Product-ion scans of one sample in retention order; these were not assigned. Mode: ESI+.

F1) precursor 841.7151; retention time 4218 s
  peak_mz         I
-------------------
 184.0135       100
 584.6870         2
 585.5910         3
 586.6740         3
 781.8789         6
 782.8479         9
 783.9244         3
 823.8434        30

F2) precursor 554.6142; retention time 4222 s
  peak_mz         I
-------------------
 535.8355       100
 536.8048         6

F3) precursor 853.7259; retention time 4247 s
  peak_mz         I
-------------------
 184.0735        33
 185.0771         4
 549.4877         9
 551.5036         3
 571.4698         9
 575.5035        10
 577.5184         8
 597.4849        12
 599.5002         8
 853.7254       100

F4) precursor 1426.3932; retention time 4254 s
  peak_mz         I
-------------------
 325.0360        29
 341.0755        40
 355.1454        99
 356.1553        58
 357.1172        34
 429.2157       100
 430.2078        64
 431.2170        44
 503.2599        42
 504.2110        50

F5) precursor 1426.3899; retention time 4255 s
  peak_mz         I
-------------------
 325.0513        32
 341.0593        46
 355.0812        77
 356.1050        34
 415.1702        18
 429.1354       100
 430.2390        55
 431.1533        42
 503.1953        41
 505.2236        23

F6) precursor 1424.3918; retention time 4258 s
  peak_mz         I
-------------------
 324.9417        23
 326.9145         9
 341.0953        46
 355.0330       100
 359.0439         7
 415.0442         7
 429.0710        79
 503.1990        43
1348.3196         7
1364.4355         7

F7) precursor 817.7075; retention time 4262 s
  peak_mz         I
-------------------
 184.0234       100
 185.0190        20
 185.9868         7
 798.9935         3
 799.9215        26

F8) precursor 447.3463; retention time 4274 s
  peak_mz         I
-------------------
  85.0484        26
  99.0426        17
 141.0466        79
 148.9564         8
 289.0861       100
 307.1648        35
 429.4088         4
 431.0603         4

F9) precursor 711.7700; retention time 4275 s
  peak_mz         I
-------------------
 132.1384        14
 580.6389       100
 581.6431        14

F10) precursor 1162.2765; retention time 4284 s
  peak_mz         I
-------------------
 296.3315         8
 297.3349         7
 324.3627         8
 325.3660         7
 563.6321         8
 564.6364         6
 580.6394        40
 581.6429       100
 582.6456        77
 583.6486        17

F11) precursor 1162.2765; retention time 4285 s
  peak_mz         I
-------------------
 580.8622        54
 581.7659       100
 582.6896        49

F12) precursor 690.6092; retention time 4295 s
  peak_mz         I
-------------------
  95.0856         3
  97.1010         3
 109.1009         5
 111.1163         2
 123.1166         3
 184.0733        11
 284.2946         5
 312.3260        90
 340.3575       100
 368.3889         6

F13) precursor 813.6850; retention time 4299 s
  peak_mz         I
-------------------
 184.0033       100
 730.0800         3
 753.2878         2
 753.9166         7
 754.9287         2
 755.9224         3
 795.1835         8
 795.9278        43

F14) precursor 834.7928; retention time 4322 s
  peak_mz         I
-------------------
 535.5583        35
 537.3904        26
 549.5139        24
 561.5483        47
 563.6187       100
 775.7435        32
 776.7502        30
 799.9512        25
 817.0870        48
 818.0632        60

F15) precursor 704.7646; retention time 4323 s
  peak_mz         I
-------------------
 184.0795        34
 326.3240        12
 340.3620        25
 579.3991        12
 646.6409         5
 669.0381         7
 669.9268        10
 686.0430         8
 686.8016        62
 687.8163       100

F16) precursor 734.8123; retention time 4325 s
  peak_mz         I
-------------------
 155.1585         3
 183.1587         4
 184.0355        33
 370.4170         4
 536.8341        13
 646.8815         3
 650.9147         3
 716.1897         6
 717.2205        38
 717.9241       100

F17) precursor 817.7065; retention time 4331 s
  peak_mz         I
-------------------
 184.0251       100
 185.0165        21
 186.0366         8
 799.0418         4
 799.9224        29

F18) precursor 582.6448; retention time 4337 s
  peak_mz         I
-------------------
 563.7992       100
 564.7900        30

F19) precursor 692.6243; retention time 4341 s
  peak_mz         I
-------------------
  97.1006         7
 104.9803         7
 184.0735       100
 338.3767        15
 354.3722        13
 356.3893        33
 370.3516        14
 425.7995         8
 475.2939         7
 580.6000        17

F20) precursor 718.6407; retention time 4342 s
  peak_mz         I
-------------------
 184.0117         5
 340.3630       100
 369.3594        18
 370.3995        38
 371.3770        23
 577.6920        14
 700.0371         2
 701.0694         8
 701.8030        10

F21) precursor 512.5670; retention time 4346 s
  peak_mz         I
-------------------
 133.0862         3
 339.3817         4
 340.3854         3
 356.3890        19
 357.3921        96
 358.3952       100

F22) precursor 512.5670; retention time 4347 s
  peak_mz         I
-------------------
 359.3609        18
 380.2682         4
 409.5033         3
 423.6536        10
 454.5083         5
 477.5236         3
 494.5248        23
 495.5398       100
 496.4858         3
 503.3181         7

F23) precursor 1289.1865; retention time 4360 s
  peak_mz         I
-------------------
 431.1258        17
 487.2563        33
 543.3567        65
 608.8654        16
 652.6998        26
 678.7405        32
 680.8996        60
 725.4315        48
 907.6676        33
1271.4185       100

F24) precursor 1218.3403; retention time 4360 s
  peak_mz         I
-------------------
 296.3318         3
 297.3354         2
 352.3949         3
 353.3981         2
 591.6649         3
 608.6721        46
 609.6744       100
 610.6774        63
 611.6810        11

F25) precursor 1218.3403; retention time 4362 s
  peak_mz         I
-------------------
 609.0961        82
 609.8184       100
 610.6240        39

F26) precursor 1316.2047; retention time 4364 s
  peak_mz         I
-------------------
 608.7762        21
 681.8070        29
 706.9118        28
 707.8884        28
 708.8919        66
1164.1947        15
1256.0293        18
1280.7223        17
1288.4065        14
1298.4191       100

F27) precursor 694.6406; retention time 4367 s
  peak_mz         I
-------------------
 327.3575         5
 368.4007         4
 369.4151        45
 370.4099       100
 371.4048        67
 659.8156         3
 676.1709         6
 676.9108        12
 677.7762        41

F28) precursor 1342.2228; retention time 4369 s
  peak_mz         I
-------------------
 608.8412        62
 731.7916        61
 734.9443       100
 765.9055        56
 791.0209        84
 983.8842        43
1226.2225        47
1280.5693        39
1282.3379        65
1324.5764        49

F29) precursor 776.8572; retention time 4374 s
  peak_mz         I
-------------------
 183.1182         3
 184.0485         5
 197.2100         3
 225.1925         3
 385.3590         4
 392.3497        10
 652.8174         2
 757.8612         5
 759.0875        33
 759.9350       100

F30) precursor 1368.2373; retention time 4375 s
  peak_mz         I
-------------------
 608.8270        29
 760.7574       100
 785.9349        14
 790.9418        30
 791.8022        13
1307.2430        12
1308.3630        16
1336.3292        14
1349.7269        20
1350.6639        24

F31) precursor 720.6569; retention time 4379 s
  peak_mz         I
-------------------
 184.0139        41
 356.3851         9
 369.4104        52
 370.4012       100
 371.4081        51
 579.6207        10
 590.7759        10
 608.7010         5
 702.8116        20
 703.7913        48

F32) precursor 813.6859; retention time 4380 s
  peak_mz         I
-------------------
 183.9747       100
 560.6278         4
 611.9048         2
 753.5945         4
 755.9021         4
 795.0314         8
 795.8563        33
 796.7697         3

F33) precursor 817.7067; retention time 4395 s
  peak_mz         I
-------------------
 184.0160       100
 184.9866        22
 185.9625         7
 799.1544         5
 799.9413        25
 800.9943         3

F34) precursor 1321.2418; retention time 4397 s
  peak_mz         I
-------------------
 682.5390        29
 708.7950        20
 709.8331        49
 736.8186        31
 737.7508        55
 738.5673        27
 743.5946        23
1078.4799        23
1302.6948        42
1303.4989       100

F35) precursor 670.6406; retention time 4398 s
  peak_mz         I
-------------------
 260.1920         6
 371.4151       100
 397.3258        14
 414.3943         9
 523.5444         7
 536.4620         7
 553.6462        48
 555.5373         8
 652.7156        22
 653.7197        32

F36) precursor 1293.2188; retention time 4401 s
  peak_mz         I
-------------------
 680.7719        44
1039.9415        28
1041.9749        53
1060.0120        24
1082.2198        20
1149.3827        21
1234.5676        58
1259.4344        18
1275.6019        73
1276.5245       100

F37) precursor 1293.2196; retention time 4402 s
  peak_mz         I
-------------------
 666.6958        71
 680.7382        57
 883.9443        30
1057.8077        36
1096.0861        32
1134.9574        52
1233.4222        38
1249.3629        37
1256.8905        31
1275.3721       100

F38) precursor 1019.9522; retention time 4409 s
  peak_mz         I
-------------------
 369.3565       100
 649.6523        23
 651.6685        45
 689.7479        14
 697.7550        12
 731.8555        24
 737.7861        34
 743.8409         9
 757.7137        11
1002.1786        19

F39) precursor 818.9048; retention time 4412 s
  peak_mz         I
-------------------
 506.5663         2
 534.5979         2
 535.6010         1
 562.6288         6
 563.6323         3
 590.6600         2
 591.6639         1
 800.8967         4
 801.9005         3
 818.9059       100

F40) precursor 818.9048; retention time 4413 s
  peak_mz         I
-------------------
 506.7057        17
 507.6956         4
 534.7467        15
 535.7379         5
 562.8019        50
 563.7968        15
 590.8204        16
 591.7738         6
 801.0493       100
 802.0312        46

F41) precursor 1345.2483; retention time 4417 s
  peak_mz         I
-------------------
 734.5090        16
 736.8072       100
 737.8015        16
 762.8269        11
 784.7310        11
1162.4482        11
1286.6976        10
1326.3993        13
1327.3826        56
1328.4197        15

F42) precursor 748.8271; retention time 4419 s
  peak_mz         I
-------------------
 184.0504       100
 356.4344         4
 364.3919        14
 369.3936        12
 370.4238        31
 371.4153        23
 385.3977         6
 607.6989         7
 730.7944        19
 731.9077        42

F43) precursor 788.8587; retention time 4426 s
  peak_mz         I
-------------------
 183.9653       100
 185.0423         5
 753.0176         3
 754.0009         5
 770.9584        18
 771.9224        20

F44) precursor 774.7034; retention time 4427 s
  peak_mz         I
-------------------
 183.9905        44
 369.3894        56
 370.4272       100
 371.3849        47
 390.3660         5
 633.6802         3
 745.9725         3
 756.0057         7
 756.9166        16
 757.8756        36

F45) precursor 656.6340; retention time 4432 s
  peak_mz         I
-------------------
 355.3278        31
 383.4432        88
 439.5133       100
 495.5973        37
 524.7493        28
 525.7452        53
 551.6014        31
 618.8427        26
 638.7979        83
 639.7239        89

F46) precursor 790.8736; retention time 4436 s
  peak_mz         I
-------------------
 124.9998         3
 184.0734       100
 185.0770        14
 186.0776         5
 534.5972         3
 772.8574         2
 790.8737        50

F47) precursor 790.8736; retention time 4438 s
  peak_mz         I
-------------------
 184.0081        50
 185.0600         5
 300.3445         6
 534.6619        14
 535.7781         5
 605.5941        24
 649.5988        17
 748.6265         6
 772.8448        56
 773.8815       100

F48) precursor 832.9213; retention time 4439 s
  peak_mz         I
-------------------
 125.0006         1
 184.0733        26
 185.0766         3
 282.3162         1
 520.5790         2
 548.6126         1
 576.6437         4
 590.6603         2
 814.9074         3
 832.9205       100

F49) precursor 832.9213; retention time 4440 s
  peak_mz         I
-------------------
 184.0528         9
 520.7003         6
 561.5079         9
 576.0533         6
 576.8402        11
 590.8207         7
 691.8445         6
 772.9719         5
 814.8903        52
 815.9527       100

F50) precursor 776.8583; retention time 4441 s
  peak_mz         I
-------------------
 184.0733        52
 185.0768         7
 186.0781         3
 272.2947        15
 296.3306         6
 300.3261        26
 356.3881         5
 385.2754         5
 758.8437         4
 776.8585       100

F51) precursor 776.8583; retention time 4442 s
  peak_mz         I
-------------------
 184.0594         8
 272.2964        14
 300.2914        25
 301.3754         4
 385.3510         9
 392.3203        21
 409.3964        12
 652.8686         4
 758.8808        31
 759.9048       100

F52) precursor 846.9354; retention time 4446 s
  peak_mz         I
-------------------
 296.3320         1
 534.5984         5
 535.6012         2
 562.6295         1
 590.6606         9
 591.6644         4
 594.6558         1
 828.9283         4
 829.9310         3
 846.9370       100

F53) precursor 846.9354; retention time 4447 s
  peak_mz         I
-------------------
 534.7778        29
 535.7968         3
 562.8000         5
 590.8583        61
 591.8590         6
 829.1309       100
 830.1042        20

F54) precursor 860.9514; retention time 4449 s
  peak_mz         I
-------------------
 183.1618         3
 197.2172         3
 370.4528         6
 575.6491         3
 589.7094         3
 719.9647         4
 800.9890         2
 842.1945         6
 843.2012        35
 844.0379       100

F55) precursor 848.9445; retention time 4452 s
  peak_mz         I
-------------------
 534.7739         9
 535.7760        18
 590.8576        15
 591.8800        40
 592.8584         9
 830.1495       100
 831.1333        33

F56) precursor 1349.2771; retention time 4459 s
  peak_mz         I
-------------------
 722.8332        22
 998.2955        15
1234.5631        17
1287.1716        17
1290.4871        23
1304.7422        17
1314.6804        35
1322.5822        26
1331.5371        61
1332.6578       100

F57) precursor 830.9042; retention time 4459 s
  peak_mz         I
-------------------
 124.9998         4
 184.0733       100
 185.0768         9
 284.2948         3
 340.3592         2

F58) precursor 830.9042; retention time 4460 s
  peak_mz         I
-------------------
 184.0057       100
 184.9958        17
 463.5034        25
 689.8647        36
 795.0701         8
 796.0820        12
 812.9647        85
 814.0646        49

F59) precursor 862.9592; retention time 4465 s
  peak_mz         I
-------------------
 184.0732        36
 194.9475         5
 318.0424         4
 414.7602         4
 495.2314         9
 688.3950         4
 735.7908         4
 843.9451        12
 844.9395         5
 862.9653       100

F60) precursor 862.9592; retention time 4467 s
  peak_mz         I
-------------------
 495.3601        11
 549.7828         7
 563.6575        11
 577.8535         6
 591.8100         9
 803.4761         7
 804.7810         6
 844.0460        17
 845.1269        46
 846.0311       100

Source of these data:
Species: Homo sapiens
Mass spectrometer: LTQ Orbitrap Velos
Preparation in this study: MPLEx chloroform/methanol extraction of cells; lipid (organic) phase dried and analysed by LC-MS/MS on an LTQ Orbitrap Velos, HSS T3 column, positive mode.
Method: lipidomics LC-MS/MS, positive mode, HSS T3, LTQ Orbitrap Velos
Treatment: mock infection (no virus)
Time: 48 h
Material: primary lung fibroblasts
Data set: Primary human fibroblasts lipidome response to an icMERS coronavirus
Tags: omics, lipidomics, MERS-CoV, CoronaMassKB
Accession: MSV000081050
